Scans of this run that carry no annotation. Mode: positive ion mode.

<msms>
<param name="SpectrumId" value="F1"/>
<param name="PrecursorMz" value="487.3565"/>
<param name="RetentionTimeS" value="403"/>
<mass>155.9980 176.0402 227.1022 231.1844 274.7488 305.1604 328.2369 363.1697 419.1839 420.2971 452.5139 474.0472 476.5204 487.3599</mass>
<height>4 5 4 4 5 8 4 5 6 5 6 4 4 100</height>
</msms>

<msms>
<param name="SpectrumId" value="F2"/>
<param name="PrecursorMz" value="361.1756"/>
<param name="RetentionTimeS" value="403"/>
<mass>116.0662 133.0593 183.0322 219.1852 271.0677 274.0630 283.0515 284.0703 285.0734 309.8700 315.0885 316.0855 359.1152 359.2095</mass>
<height>26 27 24 25 58 20 20 20 23 21 100 75 38 31</height>
</msms>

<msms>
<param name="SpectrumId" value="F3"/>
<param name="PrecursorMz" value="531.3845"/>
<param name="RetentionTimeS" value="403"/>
<mass>121.0962 143.0148 157.1211 161.0219 232.9277 298.9528 349.1861 377.0179 380.9001 381.6851 429.0864 444.2327 480.1593 531.3854</mass>
<height>5 11 5 5 5 6 8 6 8 5 6 5 5 100</height>
</msms>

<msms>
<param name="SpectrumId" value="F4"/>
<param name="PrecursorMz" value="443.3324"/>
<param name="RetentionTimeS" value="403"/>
<mass>129.0708 135.0005 185.8948 212.8987 216.9691 233.0735 328.7382 350.2655 365.1484 399.1883 438.0710 441.2635 441.3011 443.3359</mass>
<height>12 14 9 8 11 8 11 7 10 8 5 6 9 100</height>
</msms>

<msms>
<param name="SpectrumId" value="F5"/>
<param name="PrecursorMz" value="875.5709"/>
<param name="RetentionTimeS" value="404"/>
<mass>163.0741 176.0006 262.2170 292.9201 310.9534 356.4047 361.1765 363.2531 537.3956 538.4000 539.3987 540.4001 634.2098 637.8187</mass>
<height>21 19 19 16 19 22 35 18 100 30 29 27 22 17</height>
</msms>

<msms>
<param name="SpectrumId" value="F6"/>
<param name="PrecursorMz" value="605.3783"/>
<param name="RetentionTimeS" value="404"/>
<mass>190.9296 225.1060 243.1525 277.1722 282.2717 329.0992 387.2461 424.1288 491.7330 523.3488 537.3909 538.3962 603.3556 603.3960</mass>
<height>24 25 18 21 22 22 21 24 31 22 63 100 18 18</height>
</msms>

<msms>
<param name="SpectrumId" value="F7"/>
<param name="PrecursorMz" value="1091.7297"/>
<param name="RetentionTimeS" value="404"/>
<mass>226.9478 240.9624 250.9038 361.2379 361.8169 371.1623 409.1426 410.1501 411.1516 448.4838 538.3821 577.3387 578.3404 579.3270</mass>
<height>16 30 16 19 16 19 29 22 25 19 21 100 15 46</height>
</msms>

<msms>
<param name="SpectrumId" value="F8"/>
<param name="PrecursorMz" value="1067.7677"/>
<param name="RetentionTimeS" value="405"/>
<mass>226.9586 264.9155 307.3740 317.1226 320.8550 361.8970 396.9454 476.9731 537.4019 551.4069 553.2555 553.3723 554.3774 557.0398</mass>
<height>16 12 13 20 16 13 17 13 15 12 15 100 75 14</height>
</msms>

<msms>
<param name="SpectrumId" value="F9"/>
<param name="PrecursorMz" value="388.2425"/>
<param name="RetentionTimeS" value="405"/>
<mass>125.0620 133.0928 134.1027 139.1155 148.1151 149.0232 156.9493 194.1154 195.1191 238.1113 246.9915 276.1226 334.3450 388.2422</mass>
<height>57 40 44 46 57 40 40 100 37 40 37 37 47 44</height>
</msms>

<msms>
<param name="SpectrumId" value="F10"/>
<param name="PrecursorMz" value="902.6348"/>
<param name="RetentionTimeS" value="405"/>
<mass>132.9826 148.1038 194.1207 248.1063 276.1155 277.1275 327.0810 385.1797 385.2675 388.2458 389.2500 390.2560 537.3984 538.4031</mass>
<height>6 5 16 6 15 6 6 12 6 100 52 10 39 23</height>
</msms>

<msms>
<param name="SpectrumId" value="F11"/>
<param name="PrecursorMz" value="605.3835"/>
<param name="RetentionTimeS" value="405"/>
<mass>226.1168 257.0001 281.9146 283.0753 328.1328 426.8022 481.1856 484.0451 519.1920 537.3991 538.4059 567.7538 570.3365 603.4099</mass>
<height>37 51 57 45 48 61 40 44 40 100 38 41 62 41</height>
</msms>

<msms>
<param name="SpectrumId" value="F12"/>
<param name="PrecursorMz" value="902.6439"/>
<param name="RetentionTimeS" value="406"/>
<mass>157.8710 176.1028 194.1200 212.1214 276.1248 330.2206 385.1825 386.1634 388.2480 389.2483 390.2482 537.3964 538.4036 539.3982</mass>
<height>4 5 5 4 5 4 5 6 100 35 5 38 13 7</height>
</msms>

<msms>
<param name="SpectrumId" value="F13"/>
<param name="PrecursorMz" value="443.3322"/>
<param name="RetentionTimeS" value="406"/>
<mass>156.9471 253.9784 255.9233 275.7635 329.0318 385.1838 387.2006 399.9059 402.1937 404.2719</mass>
<height>55 55 60 41 59 47 22 62 36 100</height>
</msms>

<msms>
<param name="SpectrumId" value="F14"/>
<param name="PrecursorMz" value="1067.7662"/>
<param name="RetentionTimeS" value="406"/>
<mass>214.9663 269.8595 314.1354 320.8699 333.1494 368.7068 381.8810 448.8944 537.3854 537.4223 537.4320 553.3730 554.3834 555.3787</mass>
<height>13 14 11 12 11 16 11 11 10 12 14 100 38 25</height>
</msms>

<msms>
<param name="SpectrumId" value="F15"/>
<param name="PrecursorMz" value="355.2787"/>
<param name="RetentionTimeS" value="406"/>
<mass>111.1139 131.0687 213.0186 223.8842 235.0689 262.0762 276.8188 284.2994 296.3032 310.9756 313.1872 331.1146</mass>
<height>75 45 76 67 82 49 40 100 71 64 65 65</height>
</msms>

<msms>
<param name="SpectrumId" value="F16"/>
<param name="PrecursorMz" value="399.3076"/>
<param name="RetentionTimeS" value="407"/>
<mass>113.9428 116.9688 121.0637 121.9654 143.9361 160.0489 174.8806 180.9571 198.9774 203.1740 215.0944 283.2645 331.1358 399.3069</mass>
<height>11 14 11 10 13 15 13 15 12 14 13 12 21 100</height>
</msms>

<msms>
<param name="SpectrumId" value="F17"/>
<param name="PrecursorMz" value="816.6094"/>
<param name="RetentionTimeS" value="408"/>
<mass>180.9464 236.9642 286.0063 305.1728 305.2215 362.7610 385.1857 445.8040 521.5758 537.3928 538.4005 539.4023 540.3912 540.4262</mass>
<height>9 8 11 20 8 8 9 10 9 100 71 33 15 12</height>
</msms>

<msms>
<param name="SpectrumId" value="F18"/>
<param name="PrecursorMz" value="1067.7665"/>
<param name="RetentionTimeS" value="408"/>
<mass>117.1109 234.1600 313.1835 386.4054 435.3394 450.9074 467.7986 537.3993 551.4019 553.3750 553.4899 554.3723 555.3586 558.4172</mass>
<height>26 22 28 16 17 21 20 50 16 100 18 92 22 18</height>
</msms>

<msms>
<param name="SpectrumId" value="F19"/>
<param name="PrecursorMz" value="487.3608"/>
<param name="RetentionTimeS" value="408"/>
<mass>170.9783 173.0954 194.9357 200.9362 228.7944 245.1278 251.1945 263.0627 353.0543 419.1725 427.8920 446.1654 449.2058 487.3609</mass>
<height>7 9 10 8 9 8 9 7 6 7 7 9 7 100</height>
</msms>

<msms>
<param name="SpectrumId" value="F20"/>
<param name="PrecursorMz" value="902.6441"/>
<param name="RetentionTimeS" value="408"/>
<mass>176.1066 194.1169 263.9576 362.9278 385.1796 386.1812 387.9209 388.2467 389.2566 390.3079 391.2876 521.1395 537.3952 538.3959</mass>
<height>32 31 33 37 100 77 40 57 30 36 30 30 95 43</height>
</msms>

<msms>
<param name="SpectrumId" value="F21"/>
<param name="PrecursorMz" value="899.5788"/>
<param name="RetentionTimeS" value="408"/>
<mass>175.9535 212.1332 331.8315 372.1806 384.1591 385.1784 388.2467 389.2672 438.6721 477.1950 478.7658 537.3951 538.3912 539.4302</mass>
<height>30 29 42 28 32 79 100 37 40 36 33 99 45 38</height>
</msms>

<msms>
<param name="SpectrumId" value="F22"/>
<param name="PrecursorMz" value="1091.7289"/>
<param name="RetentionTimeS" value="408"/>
<mass>207.9737 240.9602 242.9540 360.4032 366.9122 386.1981 409.1487 411.9911 412.1608 487.1285 577.3372 578.3412 579.3378 580.3314</mass>
<height>19 52 22 20 18 20 30 24 24 19 100 26 92 18</height>
</msms>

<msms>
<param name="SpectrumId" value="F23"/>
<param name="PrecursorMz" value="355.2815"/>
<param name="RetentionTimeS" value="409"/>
<mass>164.1026 201.9076 234.0318 246.1068 250.1259 251.1815 277.1227 283.2492 309.3203 324.3149 327.0482</mass>
<height>65 51 53 90 100 73 57 100 51 76 33</height>
</msms>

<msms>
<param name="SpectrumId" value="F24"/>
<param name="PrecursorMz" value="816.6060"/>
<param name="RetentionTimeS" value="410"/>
<mass>218.7818 224.8852 253.1726 299.0838 302.2069 302.9755 370.1899 385.1734 537.3143 537.3915 538.3958 539.4089 584.8094 787.0142</mass>
<height>12 16 14 14 14 18 15 16 14 100 24 22 14 13</height>
</msms>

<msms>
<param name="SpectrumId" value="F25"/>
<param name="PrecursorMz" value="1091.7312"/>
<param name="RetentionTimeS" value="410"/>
<mass>219.0675 221.0071 240.9568 314.6708 361.9156 409.1453 410.1405 411.1432 413.1709 567.8907 577.3267 578.3444 579.3279 659.7947</mass>
<height>13 15 58 14 15 23 15 13 14 16 100 41 31 16</height>
</msms>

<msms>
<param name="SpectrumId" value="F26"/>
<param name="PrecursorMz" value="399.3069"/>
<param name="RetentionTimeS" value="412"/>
<mass>111.0068 123.0824 147.0763 158.9606 175.1466 246.0979 283.2631 286.8317 296.0494 312.2999 374.8772 379.3257 390.3317 399.3101</mass>
<height>6 8 7 9 9 7 9 4 6 6 3 6 5 100</height>
</msms>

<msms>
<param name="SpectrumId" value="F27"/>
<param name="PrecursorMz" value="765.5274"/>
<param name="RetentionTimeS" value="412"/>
<mass>133.0401 202.1626 250.1800 325.9663 367.1984 451.0259 500.9482 537.3883 538.3918 539.0930 569.3156 610.6419 635.5856 765.5292</mass>
<height>11 13 21 14 16 12 14 35 16 11 13 14 13 100</height>
</msms>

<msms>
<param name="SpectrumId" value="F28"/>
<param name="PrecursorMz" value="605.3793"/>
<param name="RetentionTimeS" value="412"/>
<mass>126.1148 133.0837 220.0086 250.9707 277.8593 284.9841 367.1226 369.2225 505.4037 537.3977 538.3942 602.4122 603.4188 603.4299</mass>
<height>25 30 31 27 28 28 25 28 26 100 40 29 30 32</height>
</msms>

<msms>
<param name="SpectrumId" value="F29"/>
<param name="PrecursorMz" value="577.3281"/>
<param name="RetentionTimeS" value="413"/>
<mass>163.0847 168.9338 184.8872 193.1282 196.9473 240.9597 242.9564 317.2150 326.2359 411.1560 513.2010 575.3765 575.4232 575.4557</mass>
<height>42 34 34 34 44 50 71 38 37 60 39 37 100 52</height>
</msms>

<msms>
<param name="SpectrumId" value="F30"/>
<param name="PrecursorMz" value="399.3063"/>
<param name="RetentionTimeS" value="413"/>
<mass>118.0453 119.0856 170.1050 180.1094 200.0823 279.2909 283.2550 286.1848 312.3043 324.3011 329.7321 364.0130 388.8545 399.3100</mass>
<height>9 11 14 9 9 10 10 10 12 8 10 11 11 100</height>
</msms>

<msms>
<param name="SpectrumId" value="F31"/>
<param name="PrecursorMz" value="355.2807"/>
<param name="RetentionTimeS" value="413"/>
<mass>95.0821 99.0626 105.0741 149.1302 163.1126 205.1248 295.1596 312.1978 338.1773 355.2828</mass>
<height>28 35 37 32 32 49 39 25 32 100</height>
</msms>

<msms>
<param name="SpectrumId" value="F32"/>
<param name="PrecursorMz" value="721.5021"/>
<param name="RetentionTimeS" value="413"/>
<mass>113.0395 158.9630 205.1077 216.9139 226.9557 306.8933 313.2784 364.2789 371.0948 561.3701 615.3427 619.4373 661.4608 721.5085</mass>
<height>10 9 9 7 8 7 7 8 6 7 7 9 6 100</height>
</msms>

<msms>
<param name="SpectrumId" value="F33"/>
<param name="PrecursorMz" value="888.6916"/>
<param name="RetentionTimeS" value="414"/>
<mass>174.0867 243.9514 261.9019 279.0515 319.6655 371.1656 373.2450 374.2998 375.3054 377.1661 377.2314 379.3256 509.3172 537.3955</mass>
<height>31 28 34 29 32 43 35 100 52 39 28 27 38 68</height>
</msms>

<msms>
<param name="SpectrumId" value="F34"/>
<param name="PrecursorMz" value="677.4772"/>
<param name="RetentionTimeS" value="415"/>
<mass>121.9895 150.1016 224.8766 271.1456 331.1068 350.8588 463.8766 481.2662 498.5098 537.3914 552.3198 566.5453 618.7637 677.4828</mass>
<height>6 7 5 5 7 6 5 12 6 12 5 5 5 100</height>
</msms>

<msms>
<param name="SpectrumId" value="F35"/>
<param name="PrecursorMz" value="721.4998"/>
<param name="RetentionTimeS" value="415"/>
<mass>184.9061 331.1249 374.2992 391.1891 396.8940 490.3492 499.9817 526.7567 529.9819 537.3885 703.2416 719.4852 719.6080 721.5067</mass>
<height>12 14 12 15 14 11 12 14 15 24 17 15 13 100</height>
</msms>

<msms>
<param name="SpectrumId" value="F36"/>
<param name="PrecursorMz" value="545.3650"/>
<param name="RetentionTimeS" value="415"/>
<mass>182.9437 185.8952 200.8698 230.9943 236.9489 240.9607 254.9622 299.2632 329.1163 330.1189 372.1691 417.1213 511.1648 545.3691</mass>
<height>21 29 23 23 21 26 34 21 32 21 25 24 29 100</height>
</msms>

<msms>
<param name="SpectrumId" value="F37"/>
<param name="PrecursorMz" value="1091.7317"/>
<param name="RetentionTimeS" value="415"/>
<mass>265.9727 386.2019 409.1440 409.2969 410.1490 411.1533 421.0245 492.1623 549.5123 577.3430 578.3257 579.3369 580.3460 580.4194</mass>
<height>19 20 22 20 30 36 20 23 20 100 40 55 23 20</height>
</msms>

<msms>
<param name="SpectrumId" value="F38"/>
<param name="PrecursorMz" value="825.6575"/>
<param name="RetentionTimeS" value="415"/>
<mass>226.9467 265.9760 311.1928 312.2607 332.1506 371.1714 440.8632 454.1717 537.3972 538.3882 539.3562 539.4097 704.7524 823.5297</mass>
<height>25 27 25 25 25 27 25 27 100 62 24 38 28 24</height>
</msms>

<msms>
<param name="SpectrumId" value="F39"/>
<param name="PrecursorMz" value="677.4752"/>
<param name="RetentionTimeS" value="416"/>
<mass>253.1504 267.1387 294.1205 337.8473 400.2389 403.1748 481.2654 530.3613 538.3872 557.3913 604.0190 636.7086 659.5286 677.4777</mass>
<height>13 13 13 13 15 13 14 13 16 12 12 13 16 100</height>
</msms>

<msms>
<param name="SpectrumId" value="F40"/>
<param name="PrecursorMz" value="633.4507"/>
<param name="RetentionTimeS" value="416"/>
<mass>109.1023 129.9837 163.9140 226.9582 261.1128 398.8028 416.1536 421.7182 458.3242 494.3670 513.5695 626.2657 629.4474 633.4564</mass>
<height>5 5 5 5 5 5 6 5 5 5 6 5 5 100</height>
</msms>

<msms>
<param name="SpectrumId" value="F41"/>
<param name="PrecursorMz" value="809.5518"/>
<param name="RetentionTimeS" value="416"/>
<mass>192.1030 226.9587 245.1741 248.8714 264.8665 297.2348 379.8172 468.7624 537.4064 593.7325 648.4282 689.4807 792.9266 809.5545</mass>
<height>46 43 36 41 56 36 47 47 67 35 44 40 45 100</height>
</msms>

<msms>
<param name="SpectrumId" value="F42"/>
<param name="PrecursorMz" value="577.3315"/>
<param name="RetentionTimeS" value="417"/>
<mass>176.0931 187.0717 214.1493 239.2271 240.9665 242.9447 243.1185 312.1690 440.1648 483.2259 489.5949 507.2655 575.3755 575.4108</mass>
<height>32 32 34 30 100 39 31 38 41 34 33 30 38 76</height>
</msms>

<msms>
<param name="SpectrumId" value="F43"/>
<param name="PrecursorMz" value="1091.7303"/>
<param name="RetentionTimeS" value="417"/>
<mass>170.9364 200.8681 240.9631 409.1424 409.1495 412.1539 424.2397 468.8745 537.4128 577.3361 578.3342 579.3346 580.3271 580.3447</mass>
<height>14 16 33 23 22 18 13 14 21 100 23 33 17 27</height>
</msms>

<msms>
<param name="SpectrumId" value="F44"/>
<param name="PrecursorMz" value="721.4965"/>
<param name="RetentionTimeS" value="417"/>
<mass>97.0639 158.9652 178.1990 273.0459 364.8671 369.1566 372.1760 379.8405 427.2004 537.3997 548.3408 577.2963 590.4346 721.5026</mass>
<height>29 35 37 28 31 29 28 50 37 36 28 35 28 100</height>
</msms>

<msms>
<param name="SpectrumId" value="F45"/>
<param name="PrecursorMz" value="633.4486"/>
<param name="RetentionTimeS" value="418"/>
<mass>282.0312 349.7147 442.6529 470.3281 531.6318 538.5468 543.3934 563.3728 565.5880 579.3641 582.2468 586.2975 616.8928 633.4521</mass>
<height>7 8 9 7 9 7 7 6 7 9 7 6 7 100</height>
</msms>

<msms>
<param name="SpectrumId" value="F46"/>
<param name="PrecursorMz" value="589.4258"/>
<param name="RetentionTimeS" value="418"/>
<mass>165.0627 175.0225 218.1111 313.0242 331.1787 385.1860 408.2702 464.8366 469.3704 476.3555 489.4278 493.5843 545.7110 589.4261</mass>
<height>5 5 4 4 4 4 4 5 5 4 6 6 4 100</height>
</msms>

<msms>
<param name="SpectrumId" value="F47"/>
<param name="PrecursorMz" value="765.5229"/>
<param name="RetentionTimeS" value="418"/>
<mass>138.0914 243.1216 253.1030 271.8863 322.1786 412.1521 417.2589 526.3037 537.3946 538.3993 542.5633 679.4213 763.3316 765.5291</mass>
<height>25 28 27 24 34 25 22 23 41 28 22 32 32 100</height>
</msms>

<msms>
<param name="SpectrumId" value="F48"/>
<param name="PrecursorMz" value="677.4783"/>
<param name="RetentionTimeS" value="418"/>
<mass>144.9333 179.2234 180.9515 216.9751 267.0250 348.9893 358.6591 427.7808 464.4848 481.2767 531.2602 537.4053 538.3821 677.4763</mass>
<height>26 35 24 27 31 23 24 25 37 23 23 58 39 100</height>
</msms>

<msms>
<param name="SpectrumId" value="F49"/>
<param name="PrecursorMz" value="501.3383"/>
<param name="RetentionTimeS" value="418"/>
<mass>121.8904 214.1669 248.0496 284.9231 313.0946 314.8368 331.2150 367.1061 405.1715 415.1840 437.5133 457.2555 466.3096 501.3430</mass>
<height>34 28 32 19 28 61 24 29 37 34 34 34 30 100</height>
</msms>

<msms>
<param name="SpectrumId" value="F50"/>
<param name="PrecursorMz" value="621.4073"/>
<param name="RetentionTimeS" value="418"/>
<mass>126.9272 165.0985 166.9166 170.9442 240.9561 242.9541 287.1480 334.1263 398.8387 405.1413 409.1433 537.3985 578.3358 592.0414</mass>
<height>55 49 50 45 100 75 54 48 57 52 45 75 69 46</height>
</msms>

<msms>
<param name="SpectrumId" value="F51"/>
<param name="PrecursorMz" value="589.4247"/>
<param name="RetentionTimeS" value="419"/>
<mass>111.0425 163.1559 171.0747 195.1947 266.2261 288.2188 291.2203 350.1995 352.7143 385.1782 393.2115 550.5863 586.6652 589.4295</mass>
<height>5 5 5 5 5 6 5 8 7 5 5 6 8 100</height>
</msms>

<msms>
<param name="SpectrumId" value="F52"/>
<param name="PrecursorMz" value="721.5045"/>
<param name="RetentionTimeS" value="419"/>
<mass>309.8778 385.1664 453.1885 489.8120 537.3742 539.2549 540.4202 586.0579 638.4038 642.5995 649.4135 662.4060 719.4804 721.5054</mass>
<height>12 10 15 6 10 9 8 8 6 9 13 8 7 100</height>
</msms>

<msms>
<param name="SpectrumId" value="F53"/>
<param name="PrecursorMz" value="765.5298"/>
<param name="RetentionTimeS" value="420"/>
<mass>116.8914 135.0055 214.9136 271.8869 311.3194 315.8766 327.8304 385.2563 425.7466 466.2591 528.7551 537.3829 538.4104 765.5211</mass>
<height>47 36 45 33 37 36 36 59 44 43 42 93 49 100</height>
</msms>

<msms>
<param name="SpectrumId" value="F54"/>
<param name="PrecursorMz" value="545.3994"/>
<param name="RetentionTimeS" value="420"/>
<mass>120.9893 130.9684 152.0171 195.1861 218.9855 220.9624 222.9915 230.1966 289.1692 332.1858 349.1947 350.1847 499.3994 545.4045</mass>
<height>6 7 7 7 8 8 6 6 8 8 6 7 7 100</height>
</msms>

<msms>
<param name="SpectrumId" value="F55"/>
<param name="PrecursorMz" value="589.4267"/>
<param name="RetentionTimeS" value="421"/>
<mass>178.1012 184.8906 255.1023 264.8673 310.1442 385.1807 386.1750 393.2392 426.3629 465.2885 544.9780 585.9810 587.3887 589.4300</mass>
<height>20 19 10 17 15 13 13 10 8 10 11 17 13 100</height>
</msms>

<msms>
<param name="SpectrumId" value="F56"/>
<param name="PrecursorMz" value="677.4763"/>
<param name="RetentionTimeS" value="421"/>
<mass>180.9305 180.9573 181.1314 184.1087 319.2141 326.8979 335.0956 384.8307 485.4787 537.3973 644.6447 663.1184 672.8867 677.4817</mass>
<height>9 9 9 8 8 8 10 8 8 9 8 11 10 100</height>
</msms>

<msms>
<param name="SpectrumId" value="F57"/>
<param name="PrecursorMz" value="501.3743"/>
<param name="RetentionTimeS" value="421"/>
<mass>119.0835 129.9908 172.1359 226.9529 233.9380 249.9408 252.8757 305.1610 315.9156 321.6545 346.6702 424.3188 499.3460 501.3781</mass>
<height>5 7 7 8 6 6 6 10 5 8 6 6 5 100</height>
</msms>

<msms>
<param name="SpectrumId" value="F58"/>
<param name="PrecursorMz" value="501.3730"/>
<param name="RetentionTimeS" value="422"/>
<mass>159.0007 183.1781 184.8930 231.0670 270.3205 289.7413 305.1536 306.1508 351.9036 373.2144 381.0565 484.7771 499.6884 501.3780</mass>
<height>5 5 5 5 6 5 7 4 4 5 5 5 4 100</height>
</msms>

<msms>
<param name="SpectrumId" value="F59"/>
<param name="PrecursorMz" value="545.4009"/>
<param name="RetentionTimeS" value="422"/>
<mass>102.9914 130.9934 136.0574 161.0097 162.9399 180.9465 224.0627 241.8020 245.0126 249.0291 250.2366 284.2656 340.9831 545.4058</mass>
<height>19 20 20 20 23 19 20 22 19 18 20 18 20 100</height>
</msms>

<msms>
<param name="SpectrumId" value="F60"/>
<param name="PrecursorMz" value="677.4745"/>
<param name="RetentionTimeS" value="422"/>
<mass>162.0620 226.9558 231.0126 252.1608 259.0304 278.8954 345.2190 357.2628 371.1678 537.3848 538.3941 539.3911 601.4943 643.8917</mass>
<height>51 64 65 61 64 53 67 52 65 100 61 60 57 57</height>
</msms>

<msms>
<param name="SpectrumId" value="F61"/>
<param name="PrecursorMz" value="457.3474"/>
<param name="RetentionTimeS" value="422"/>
<mass>98.0628 176.0381 185.1363 261.1328 267.8132 391.3154 398.1125 400.0766 426.0094 451.9183 455.4878 457.3529</mass>
<height>9 7 1 8 7 7 7 8 7 2 6 100</height>
</msms>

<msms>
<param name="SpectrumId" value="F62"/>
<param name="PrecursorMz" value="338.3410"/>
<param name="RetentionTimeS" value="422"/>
<mass>95.0860 109.0984 137.9677 139.1156 150.0898 151.0957 152.1044 164.1055 194.0822 195.0881 199.8403 224.1285 225.1319 336.2538</mass>
<height>7 10 7 7 11 8 12 7 13 21 7 100 17 33</height>
</msms>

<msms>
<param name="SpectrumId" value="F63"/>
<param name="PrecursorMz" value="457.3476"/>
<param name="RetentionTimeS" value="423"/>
<mass>128.9467 157.0042 158.0459 223.0448 225.1154 234.9860 253.1603 258.1532 261.1396 270.0683 293.2307 303.9674 427.6908 457.3518</mass>
<height>6 8 7 6 7 6 9 6 9 6 8 5 7 100</height>
</msms>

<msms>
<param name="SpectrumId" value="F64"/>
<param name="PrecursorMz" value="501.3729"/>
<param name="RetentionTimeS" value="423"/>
<mass>97.0327 128.9535 163.0007 184.8871 212.8120 226.9466 252.8817 289.9206 305.1623 311.2875 363.9787 397.1596 463.6751 485.8158</mass>
<height>92 87 65 75 71 77 60 100 71 63 73 79 77 75</height>
</msms>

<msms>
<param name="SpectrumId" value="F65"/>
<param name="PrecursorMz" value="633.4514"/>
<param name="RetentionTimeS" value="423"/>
<mass>116.1071 129.9907 130.1609 155.0056 158.9604 184.8979 226.9556 235.0043 329.1142 385.1700 386.2018 400.0205 513.4982 633.4550</mass>
<height>10 8 10 8 10 10 14 8 7 10 7 9 8 100</height>
</msms>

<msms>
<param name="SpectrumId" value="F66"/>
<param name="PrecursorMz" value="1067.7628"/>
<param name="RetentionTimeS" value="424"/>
<mass>347.8789 401.2993 458.7980 537.4067 551.4047 552.2963 553.3698 555.2786 555.3630 556.3308 680.4238 835.9777 841.6959 908.6516</mass>
<height>15 14 13 18 22 12 100 14 29 14 13 13 15 13</height>
</msms>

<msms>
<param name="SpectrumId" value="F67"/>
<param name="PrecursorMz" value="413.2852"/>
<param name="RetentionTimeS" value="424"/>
<mass>146.9025 160.9540 170.9991 193.0424 224.2860 278.2142 343.0477 354.4055 372.1682 407.6878</mass>
<height>67 31 100 69 45 60 82 65 62 58</height>
</msms>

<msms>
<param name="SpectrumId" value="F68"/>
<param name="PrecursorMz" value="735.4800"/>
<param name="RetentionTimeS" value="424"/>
<mass>106.9471 119.0703 126.0700 133.9875 197.8671 224.8765 352.0041 378.2795 386.1784 471.8017 508.7511 537.4203 563.4702 735.4857</mass>
<height>22 19 19 29 19 20 28 24 25 20 17 38 26 100</height>
</msms>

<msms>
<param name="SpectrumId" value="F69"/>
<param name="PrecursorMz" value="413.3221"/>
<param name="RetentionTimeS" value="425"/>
<mass>147.1100 185.0873 192.9373 268.2658 314.3041 369.2260 382.3471 383.9366 397.2707 410.7960 413.3251</mass>
<height>9 9 13 8 11 11 17 1 9 11 100</height>
</msms>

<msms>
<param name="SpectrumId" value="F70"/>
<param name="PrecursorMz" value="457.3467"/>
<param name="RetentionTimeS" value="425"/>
<mass>182.8979 197.0952 295.1971 305.8580 311.2805 418.4310 427.1394 442.4232 448.8471 455.0372 455.3160 457.3526</mass>
<height>9 9 8 9 8 10 8 9 9 9 9 100</height>
</msms>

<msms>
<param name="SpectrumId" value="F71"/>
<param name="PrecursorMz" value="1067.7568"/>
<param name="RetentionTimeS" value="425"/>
<mass>137.0574 334.4069 448.2865 483.4935 501.1214 537.3999 538.4038 553.2650 553.3685 554.2675 554.3646 601.8550 622.7801 637.7545</mass>
<height>12 15 14 14 15 30 15 23 100 25 32 14 12 14</height>
</msms>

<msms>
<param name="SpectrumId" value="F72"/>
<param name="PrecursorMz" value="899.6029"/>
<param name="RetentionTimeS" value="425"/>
<mass>150.0674 184.8849 247.8838 255.9419 325.1186 368.4118 369.2872 374.2490 383.1999 477.8820 537.3943 538.4004 539.3945 564.2357</mass>
<height>37 43 41 41 41 39 38 50 40 37 100 91 37 44</height>
</msms>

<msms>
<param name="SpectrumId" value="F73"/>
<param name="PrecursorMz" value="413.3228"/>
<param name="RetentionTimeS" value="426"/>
<mass>100.9234 152.0659 165.8744 166.9631 174.9016 221.8722 277.1826 322.0361 327.1709 366.2490 366.4124 368.7404 371.1598 413.3180</mass>
<height>29 15 21 23 13 18 14 14 18 12 20 16 17 100</height>
</msms>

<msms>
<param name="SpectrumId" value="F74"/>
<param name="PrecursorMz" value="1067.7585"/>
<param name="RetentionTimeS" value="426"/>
<mass>185.8870 320.8728 471.1188 532.5966 537.3934 539.4022 553.2568 553.3665 554.1733 554.2610 554.3644 555.2637 555.3536 556.2491</mass>
<height>5 4 5 5 7 5 100 35 5 27 10 10 5 5</height>
</msms>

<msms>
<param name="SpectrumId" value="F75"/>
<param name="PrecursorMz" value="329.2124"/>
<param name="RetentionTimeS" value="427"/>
<mass>108.9196 134.9429 138.9794 148.9916 151.9678 160.9338 162.9368 181.0561 186.9141 221.0547 222.8723 230.9972 232.0056 236.9794</mass>
<height>38 34 39 38 37 39 100 49 38 34 49 38 36 38</height>
</msms>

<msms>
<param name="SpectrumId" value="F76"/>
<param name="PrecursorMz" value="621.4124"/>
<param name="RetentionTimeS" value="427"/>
<mass>143.0229 182.9370 184.8942 220.0674 241.9556 242.9545 331.1103 332.0961 421.1836 450.3664 537.3928 552.3383 619.4133 621.4213</mass>
<height>21 21 20 24 21 31 21 25 21 24 25 23 28 100</height>
</msms>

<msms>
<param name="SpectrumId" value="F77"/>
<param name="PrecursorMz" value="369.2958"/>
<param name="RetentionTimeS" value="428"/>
<mass>123.1153 162.1049 193.1003 199.0699 236.9701 256.1201 283.2661 312.3240 342.1192 345.1408 349.3837 369.2960</mass>
<height>28 32 27 28 23 32 43 33 36 37 4 100</height>
</msms>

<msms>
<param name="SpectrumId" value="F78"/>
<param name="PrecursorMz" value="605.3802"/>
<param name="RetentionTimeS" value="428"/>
<mass>117.9609 218.9998 234.9584 243.0721 245.0091 274.1292 326.2426 463.1777 537.3935 538.4025 539.4028 559.2682 568.3891 603.4062</mass>
<height>20 23 19 19 18 17 19 19 100 26 24 19 18 46</height>
</msms>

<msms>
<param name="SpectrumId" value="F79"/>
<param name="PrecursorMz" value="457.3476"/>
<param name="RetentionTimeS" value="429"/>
<mass>157.9332 158.9679 176.1646 228.9929 250.8317 258.1755 319.3237 328.2301 387.2036 401.3111 421.1222 448.9060 451.6554 457.3500</mass>
<height>4 5 4 4 4 4 4 4 4 4 6 5 4 100</height>
</msms>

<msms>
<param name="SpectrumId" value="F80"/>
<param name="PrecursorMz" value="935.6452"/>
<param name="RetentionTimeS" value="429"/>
<mass>125.0597 288.9352 301.1182 402.8596 420.8077 421.2580 422.2497 422.3074 423.2937 424.3846 537.4023 538.4041 551.8331 578.4787</mass>
<height>17 14 22 15 16 100 19 16 23 16 45 28 14 18</height>
</msms>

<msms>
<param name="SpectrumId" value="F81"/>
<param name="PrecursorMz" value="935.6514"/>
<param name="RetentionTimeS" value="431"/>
<mass>125.0531 153.0599 171.0656 227.1327 228.1355 261.0360 361.2380 362.2455 421.2574 422.2583 422.3456 423.2574 537.3947 539.3976</mass>
<height>6 10 10 9 7 6 16 8 100 46 6 13 19 9</height>
</msms>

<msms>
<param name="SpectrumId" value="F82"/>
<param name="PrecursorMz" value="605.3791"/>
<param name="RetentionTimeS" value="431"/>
<mass>121.8730 200.8600 212.0954 324.1146 405.1480 463.1866 463.3151 465.1247 537.3984 538.4062 587.4216 603.4074 603.7412 605.3786</mass>
<height>17 18 14 16 20 17 18 15 100 40 14 66 14 26</height>
</msms>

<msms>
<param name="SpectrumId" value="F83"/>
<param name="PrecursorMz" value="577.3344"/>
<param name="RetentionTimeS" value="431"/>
<mass>171.0928 191.0785 222.9675 224.9661 240.9565 242.9482 249.1388 285.1082 303.1456 409.1458 411.1511 575.3334 575.4104 577.3354</mass>
<height>52 54 52 45 82 100 51 48 49 47 52 44 73 41</height>
</msms>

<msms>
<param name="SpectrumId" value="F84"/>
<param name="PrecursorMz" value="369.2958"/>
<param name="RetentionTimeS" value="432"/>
<mass>139.8865 153.0714 235.1905 252.9450 256.0979 268.2593 269.8002 282.2823 287.1484 324.3289 325.1868 327.2321 367.2765 369.3010</mass>
<height>23 19 18 17 18 14 11 22 28 23 21 21 28 100</height>
</msms>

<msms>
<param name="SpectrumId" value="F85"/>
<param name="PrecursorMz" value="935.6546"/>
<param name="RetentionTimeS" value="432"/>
<mass>125.0652 153.0572 158.8751 171.0663 262.7270 325.8403 361.2299 361.2430 421.2578 421.3102 422.2635 423.2677 537.3936 538.4030</mass>
<height>10 18 11 19 12 12 18 13 100 10 56 13 29 24</height>
</msms>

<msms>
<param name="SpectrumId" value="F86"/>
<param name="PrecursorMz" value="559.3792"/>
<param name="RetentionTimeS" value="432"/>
<mass>107.0809 177.1063 247.0948 261.0939 271.7422 277.0237 282.2890 379.9885 454.3794 546.1627 557.3452 557.4344 557.6553 559.3853</mass>
<height>33 35 36 30 32 29 34 31 33 44 29 29 34 100</height>
</msms>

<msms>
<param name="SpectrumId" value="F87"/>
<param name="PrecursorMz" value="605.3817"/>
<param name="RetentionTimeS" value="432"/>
<mass>109.0776 155.0724 219.0706 274.3173 275.0462 366.3557 385.1816 407.2458 424.8226 537.4025 538.3442 538.3979 603.4059 603.4408</mass>
<height>35 36 44 42 30 31 33 33 30 100 36 64 67 61</height>
</msms>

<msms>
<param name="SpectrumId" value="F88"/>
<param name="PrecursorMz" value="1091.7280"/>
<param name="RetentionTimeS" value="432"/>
<mass>107.9704 240.9598 242.9606 245.9479 306.8927 409.1544 463.1480 537.4012 577.3365 577.4072 578.3448 579.3368 580.3394 993.7489</mass>
<height>13 13 18 12 12 27 17 13 100 14 25 54 15 14</height>
</msms>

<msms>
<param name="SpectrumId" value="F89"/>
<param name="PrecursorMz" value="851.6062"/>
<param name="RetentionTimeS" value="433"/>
<mass>143.0110 335.2200 338.1222 369.2030 522.1075 537.4009 537.5179 538.3989 539.3971 540.3965 541.3903 799.6109 808.0203 851.6049</mass>
<height>6 15 13 8 6 100 7 70 16 11 7 7 6 30</height>
</msms>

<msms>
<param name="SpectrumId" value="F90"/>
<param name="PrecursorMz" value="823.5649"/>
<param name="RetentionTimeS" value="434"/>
<mass>226.9586 239.1351 252.8690 305.1796 369.2298 468.2203 484.7679 537.4058 537.9933 538.3996 539.4022 653.3697 821.5050 823.5693</mass>
<height>27 30 23 26 24 24 27 25 36 27 23 29 28 100</height>
</msms>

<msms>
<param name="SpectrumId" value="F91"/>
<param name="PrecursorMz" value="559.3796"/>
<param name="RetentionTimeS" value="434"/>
<mass>184.9033 203.1002 220.9334 295.8471 298.9189 309.8004 317.2856 331.1718 387.0901 494.0138 520.2582 557.4297 557.6083 559.3879</mass>
<height>44 50 53 41 38 39 41 42 34 47 32 46 40 100</height>
</msms>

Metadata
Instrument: maXis
Study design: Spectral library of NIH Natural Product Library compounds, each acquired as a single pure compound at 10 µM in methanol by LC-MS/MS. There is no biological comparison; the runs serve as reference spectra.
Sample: material: natural product library compound MLS000728624; run type: standard; method: Bruker maXis qTOF, positive ESI, C18 reversed phase LC-MS/MS
Project: NIH Natural Products Library
